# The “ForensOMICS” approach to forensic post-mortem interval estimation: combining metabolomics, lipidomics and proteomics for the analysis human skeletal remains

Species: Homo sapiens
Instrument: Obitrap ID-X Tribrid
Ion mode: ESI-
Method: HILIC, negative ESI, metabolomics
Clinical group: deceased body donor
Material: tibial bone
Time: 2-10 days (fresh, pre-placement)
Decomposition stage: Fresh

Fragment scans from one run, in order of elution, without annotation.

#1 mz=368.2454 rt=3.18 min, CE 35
strong (>30%): 324.0915 224.0761 296.0969
medium (5-30%): 199.0443 268.0658 91.1074 110.0864 183.0499 251.9976 118.0195

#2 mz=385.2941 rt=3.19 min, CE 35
strong (>30%): 112.9850
medium (5-30%): 180.9115 248.8985 180.9721 248.9591 123.0305 180.9202 77.9405
weak (<5%): 101.0357 245.9282 123.0256 82.9588

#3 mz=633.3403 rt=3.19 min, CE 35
strong (>30%): 173.4079
medium (5-30%): 173.3991 178.5202 100.9368 156.1094 77.8512

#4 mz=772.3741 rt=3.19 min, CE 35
strong (>30%): 594.3814 462.2841 100.9330 158.9746 761.4102 602.0917 250.1275 534.0441 168.1856 152.0552 133.0069 153.1827
medium (5-30%): 122.0488

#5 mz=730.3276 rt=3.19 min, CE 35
strong (>30%): 462.2879 552.3385 684.4360 594.3862 158.9754 100.9335 115.9209 536.0797
medium (5-30%): 111.8469 146.8978 177.8125

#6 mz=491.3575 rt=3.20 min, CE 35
strong (>30%): 367.6986 486.4215 158.9743 315.0991 181.1324 467.7634 144.8673 146.9902 259.1593 74.0983

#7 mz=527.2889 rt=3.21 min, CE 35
strong (>30%): 391.2324 186.9281 254.9155 481.2820 322.9027
medium (5-30%): 151.8788 138.8658

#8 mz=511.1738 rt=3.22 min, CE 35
strong (>30%): 333.0718 465.1674 102.9562 315.0611
medium (5-30%): 260.8807 238.8697 184.9599 113.9288 508.2437 156.0736

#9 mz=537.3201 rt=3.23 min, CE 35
strong (>30%): 459.3255
medium (5-30%): 112.9849 384.4310 273.0618 491.3127 71.0809 420.3289 523.5748 195.7931 119.8486
weak (<5%): 74.9591

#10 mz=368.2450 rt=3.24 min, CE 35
strong (>30%): 324.0918 224.0759 296.0969
medium (5-30%): 199.0442 268.0662 236.0395 183.0496 181.0338 306.7454 170.1654 152.1109

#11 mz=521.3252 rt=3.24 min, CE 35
strong (>30%): 112.9850 460.2966 248.8988 477.3934 163.1121 248.9591 475.3200 384.8732 316.8860
medium (5-30%): 180.9116 240.1180 122.9884 293.7793 334.9376 158.9908

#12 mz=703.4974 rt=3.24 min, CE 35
strong (>30%): 255.2333 332.1208 593.0688 276.3353 188.1050 247.0538 262.9092 176.8994

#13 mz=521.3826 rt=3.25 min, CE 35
strong (>30%): 477.3930 460.2965 112.9849 475.3207 163.1120 248.9591
medium (5-30%): 316.8854 248.8983 384.8744 180.9725 316.9460 80.0664 111.1255 161.1807 134.8296 140.9276 317.0775

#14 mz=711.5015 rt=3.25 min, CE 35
strong (>30%): 514.4106 238.8911 495.1031 250.1494

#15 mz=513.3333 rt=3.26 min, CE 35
strong (>30%): 231.9606 144.0838 76.0405 165.1438 236.1399

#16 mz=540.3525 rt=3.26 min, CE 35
strong (>30%): 173.4031
medium (5-30%): 173.4123 131.4207 132.8769 90.3200 100.5054 504.4131 108.9912 80.6385 71.8240

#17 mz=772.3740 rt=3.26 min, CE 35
strong (>30%): 594.3803 462.2849 726.4747 100.9331 158.9745 641.4905 615.2517 115.9201
medium (5-30%): 639.4228 397.9597 635.2612 660.5246 381.8440 321.8473 341.9850 232.1349 200.1088 117.0235

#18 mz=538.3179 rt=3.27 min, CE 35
strong (>30%): 460.3282 100.9331 129.9752
medium (5-30%): 385.6670 473.0959 174.2159

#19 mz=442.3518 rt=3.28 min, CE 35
strong (>30%): 396.3458 262.0206 439.4508 89.9542 322.0427 136.1807

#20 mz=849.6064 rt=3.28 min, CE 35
strong (>30%): 849.6084 196.0941 613.3638 352.7945 522.7120 255.2322 306.1161 539.7158 279.7932 193.1054
medium (5-30%): 271.2315 217.7822 128.0501 112.9850 96.0654 97.0609

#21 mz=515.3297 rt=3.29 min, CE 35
strong (>30%): 174.9551 242.9422
medium (5-30%): 419.3503 146.9606 191.8422 386.8300 375.1209 228.9081 450.2837 74.0890 165.1449 438.5219 484.2953 166.8340

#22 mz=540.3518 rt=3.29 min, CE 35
strong (>30%): 79.9998 282.3143 100.8806 83.1089 314.8159 318.0036 174.9593

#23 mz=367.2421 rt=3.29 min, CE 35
strong (>30%): 324.0918 296.0967 224.0760 199.0450
medium (5-30%): 268.0659 156.9977 183.0497 181.0341 88.0631 165.0551 321.2565 237.9765 98.8897

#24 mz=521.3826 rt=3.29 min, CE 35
strong (>30%): 460.2969 112.9850 475.3198 477.3933 163.1120 248.8985
medium (5-30%): 248.9590 180.9720 316.9465 316.8863 384.8726 95.9673 180.9117 406.8627 265.2649 239.1402 242.8923 236.0212

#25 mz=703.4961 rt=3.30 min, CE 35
strong (>30%): 255.2335 521.7903 697.4304 372.2256 538.7941 104.0069 240.0013

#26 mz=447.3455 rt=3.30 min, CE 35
strong (>30%): 174.9551 447.3457 242.9423
medium (5-30%): 146.9604 151.0754 112.9849 310.8696 269.0329 89.0133 129.8499 233.7542

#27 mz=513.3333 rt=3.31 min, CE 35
strong (>30%): 366.0150 305.2298 88.9332 322.0369 124.0609 498.1459 498.1000 299.1504 347.3450 75.9338 104.8776

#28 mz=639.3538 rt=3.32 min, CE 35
strong (>30%): 158.9746 100.9330 115.9200
medium (5-30%): 148.9343 449.9265 358.7131 328.8129 357.6546

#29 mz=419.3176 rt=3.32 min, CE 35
strong (>30%): 89.0238 357.2817 148.9559
medium (5-30%): 398.3900 216.9438 375.2710 161.0637 70.9038

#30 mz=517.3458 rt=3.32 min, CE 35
strong (>30%): 112.9850 419.3516
medium (5-30%): 290.8989 244.8872 174.9544 246.9040 115.0563 347.0631 279.2546 312.8733 377.7270 470.2561 115.8744 260.8816

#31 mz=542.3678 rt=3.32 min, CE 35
strong (>30%): 498.4412 155.8414 189.1432 128.0696 323.7897 281.7591 162.1074 211.0641 395.9871 367.8474 295.3646

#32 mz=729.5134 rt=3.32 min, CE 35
strong (>30%): 281.2492 283.2644
medium (5-30%): 287.6922 461.2820 217.7736 489.4271 123.9437 91.0169

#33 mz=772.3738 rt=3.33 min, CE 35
strong (>30%): 462.2841 158.9744 100.9329 726.4767 594.3799
medium (5-30%): 339.2887 486.1540 599.8571 262.0501 169.9440

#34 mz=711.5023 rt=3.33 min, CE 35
strong (>30%): 281.2486 634.5570 616.7930 90.0341 517.0234 411.6729 286.7878 390.6751 262.7524 502.0495 151.9205 102.0892

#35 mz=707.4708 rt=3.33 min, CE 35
strong (>30%): 122.8746 445.0471 115.0443 97.9678 103.9074

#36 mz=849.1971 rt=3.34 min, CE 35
strong (>30%): 634.3063 566.9753 509.7732 231.2758 378.4286 239.0581 633.5532 185.7896 294.9661 223.0275 148.0620 99.1368 127.0533 120.9062 103.8489

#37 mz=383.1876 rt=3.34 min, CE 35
strong (>30%): 383.1874 116.9277
medium (5-30%): 99.9250 100.9328
weak (<5%): 115.9200 339.1956 157.8706 189.1049 178.8963 180.2005 337.1844 65.9759 120.0244

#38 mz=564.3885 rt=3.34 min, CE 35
strong (>30%): 84.0085 377.1796 177.9832
medium (5-30%): 290.9822 273.7000 73.9233

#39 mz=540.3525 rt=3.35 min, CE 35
strong (>30%): 173.4096 173.4005
medium (5-30%): 85.2830 100.0425 123.4045 309.6855 166.1353 77.8258

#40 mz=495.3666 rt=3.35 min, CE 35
strong (>30%): 449.1451 122.9804 381.3369 122.9681 71.9121 91.0508 75.0765

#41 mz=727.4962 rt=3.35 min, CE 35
strong (>30%): 281.2487 706.1706 384.7168 155.8025 341.8799 273.8112 144.8549 219.1208 153.8622

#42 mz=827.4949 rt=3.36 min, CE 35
strong (>30%): 158.9743 100.9329 115.9202 370.8435 245.8476
medium (5-30%): 369.8396 188.8260 127.9644 171.0649 163.1553 112.9848 178.1763

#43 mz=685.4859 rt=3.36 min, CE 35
strong (>30%): 413.2193 255.2310 507.3181 174.9550 481.2071
medium (5-30%): 639.4158 442.4701 155.1065 95.0398 233.9058 110.9386

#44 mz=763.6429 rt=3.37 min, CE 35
strong (>30%): 627.5187 419.3511 341.3043 717.5678 137.0601
medium (5-30%): 283.2626 479.3702 727.3417 151.0756 576.8433 342.3626 375.9287 206.0448 118.9989
weak (<5%): 105.8773 116.0434

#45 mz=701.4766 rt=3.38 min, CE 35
strong (>30%): 255.2334 655.3384
medium (5-30%): 653.1414 160.9706 205.7983 245.0527 115.9413

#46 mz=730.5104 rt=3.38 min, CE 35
strong (>30%): 462.2880 552.3386 684.4363 594.3860 283.2648 284.2683 281.2489 282.2523
medium (5-30%): 375.2407 447.2784 209.1180 100.9334 480.2970 346.1725 222.1402 96.0047 187.0403 165.8985

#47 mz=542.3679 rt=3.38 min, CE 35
strong (>30%): 456.2168 225.8326 239.9402 394.4050 141.8547 165.9367 115.0394 218.9134 200.8328 366.3070

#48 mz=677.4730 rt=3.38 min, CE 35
strong (>30%): 472.2695 212.0344 410.3133 299.8775 635.6766 537.0189 171.8659 210.8041 150.9421

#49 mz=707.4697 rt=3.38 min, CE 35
strong (>30%): 281.2490 104.0295 140.0361 193.2457 629.8692 407.4721 116.0680 286.7144 209.9192

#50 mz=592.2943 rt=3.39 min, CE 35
strong (>30%): 592.2956
medium (5-30%): 283.2628 226.0191 488.2469 110.9751 548.3043 251.9976 96.0050 491.8257 361.3215 87.9172 403.1739 110.9798 178.7957 107.9071

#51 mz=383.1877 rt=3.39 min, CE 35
strong (>30%): 383.1877 116.9278
medium (5-30%): 99.9251 100.9329 115.9200
weak (<5%): 84.9381 339.1979 371.1877

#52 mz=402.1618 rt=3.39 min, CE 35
strong (>30%): 402.1625
medium (5-30%): 135.9017 99.9254 239.0024 137.0623 72.8934 83.9371 151.0670 120.8989

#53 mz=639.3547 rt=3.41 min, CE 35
strong (>30%): 158.9746 100.9330 115.9201
medium (5-30%): 526.1294 558.5603

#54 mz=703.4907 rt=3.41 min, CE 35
strong (>30%): 255.2334 535.9409
medium (5-30%): 490.4384 166.9391 484.4903 420.4886 275.1932 201.7969 175.9104 84.9039

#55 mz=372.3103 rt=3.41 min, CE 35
strong (>30%): 341.9583 81.0520 125.8918 356.8573

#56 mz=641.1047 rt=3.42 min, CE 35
strong (>30%): 463.2725 505.3177 595.3694 100.9330 158.9748
medium (5-30%): 613.2171 102.9313 200.9105 79.9386

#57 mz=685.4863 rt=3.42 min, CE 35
strong (>30%): 255.2313 413.2200 174.9547 507.3195 209.1171 481.2086 155.1067
medium (5-30%): 505.3189 639.4141 134.0157 218.7504 90.0427 353.6505 526.3227 122.9941 603.9254 633.5268 108.9526

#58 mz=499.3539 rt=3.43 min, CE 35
strong (>30%): 95.9613 408.2776 352.9805 415.4709 127.1032 81.9733

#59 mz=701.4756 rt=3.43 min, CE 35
strong (>30%): 255.2333 174.9562 524.3598 655.4434 263.1628 148.1477 300.0106 151.9775 85.9857 163.0625 90.9433
medium (5-30%): 160.8922

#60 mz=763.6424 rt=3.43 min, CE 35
strong (>30%): 627.5180 717.5674 419.3505 341.3041
medium (5-30%): 137.0600 701.5319 733.4784 397.3934 239.0694 474.8616 544.4476 407.7925 165.8177 224.0505 227.2865 213.8990 168.8432 120.0616

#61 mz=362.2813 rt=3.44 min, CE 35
strong (>30%): 61.9879
medium (5-30%): 279.3043 66.9213 73.9021 304.0546

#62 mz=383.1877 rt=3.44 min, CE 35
strong (>30%): 383.1877 116.9278
medium (5-30%): 99.9251 100.9329
weak (<5%): 115.9200 84.9380 339.1974 253.2527

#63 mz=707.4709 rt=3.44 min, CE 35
strong (>30%): 281.2487 98.9641 369.8282 98.1177 289.2996 99.0089 89.0774 238.7682 141.1019

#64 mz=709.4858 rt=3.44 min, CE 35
strong (>30%): 601.8976 544.0657 108.9850 370.3033 344.7453 396.4654 184.7868 220.2125 536.0912

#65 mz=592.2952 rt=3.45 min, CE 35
strong (>30%): 592.2949 283.2628 516.5660 110.9750 147.1829 346.0003 505.8726 255.9387 76.0139 416.0106 295.2090 78.0275
medium (5-30%): 236.0955 474.1447 86.0590

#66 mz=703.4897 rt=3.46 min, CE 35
strong (>30%): 283.2646 627.3978 255.2330 374.9904 162.1265

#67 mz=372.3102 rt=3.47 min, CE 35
strong (>30%): 268.8138 335.2093 118.8916 234.1483 175.0437

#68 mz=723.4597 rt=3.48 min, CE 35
strong (>30%): 660.3112 508.7923 178.9384 159.0357 303.9792 310.7995 84.0572

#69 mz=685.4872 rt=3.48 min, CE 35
strong (>30%): 255.2310 507.3223 506.3203 270.1482 439.3850 444.6793 589.0377 351.2587 413.2178 347.8229 118.9497 550.4089 165.8732

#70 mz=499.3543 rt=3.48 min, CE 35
strong (>30%): 122.8749 271.7254 158.9775 250.2985

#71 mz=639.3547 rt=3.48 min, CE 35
strong (>30%): 158.9746 100.9330 115.9200
medium (5-30%): 592.8560 105.9185
weak (<5%): 361.1916 149.1865

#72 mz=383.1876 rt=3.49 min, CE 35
strong (>30%): 383.1880 116.9278
medium (5-30%): 100.9330 99.9252 326.1884 84.0086 207.0823 257.3050 378.8419 332.0737 240.9986 271.1166

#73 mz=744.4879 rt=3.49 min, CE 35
strong (>30%): 157.9819 256.7547 138.0284 262.0277 190.9585 142.1324 113.1253 98.0165 106.8732 95.9011 94.0337 86.0432 95.0249

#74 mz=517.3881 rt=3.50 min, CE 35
strong (>30%): 517.3884 112.9849 413.3426
medium (5-30%): 341.3048 419.3510 164.0467 261.1252 179.0064 312.8158 216.8281 345.0855 279.6964 86.0372
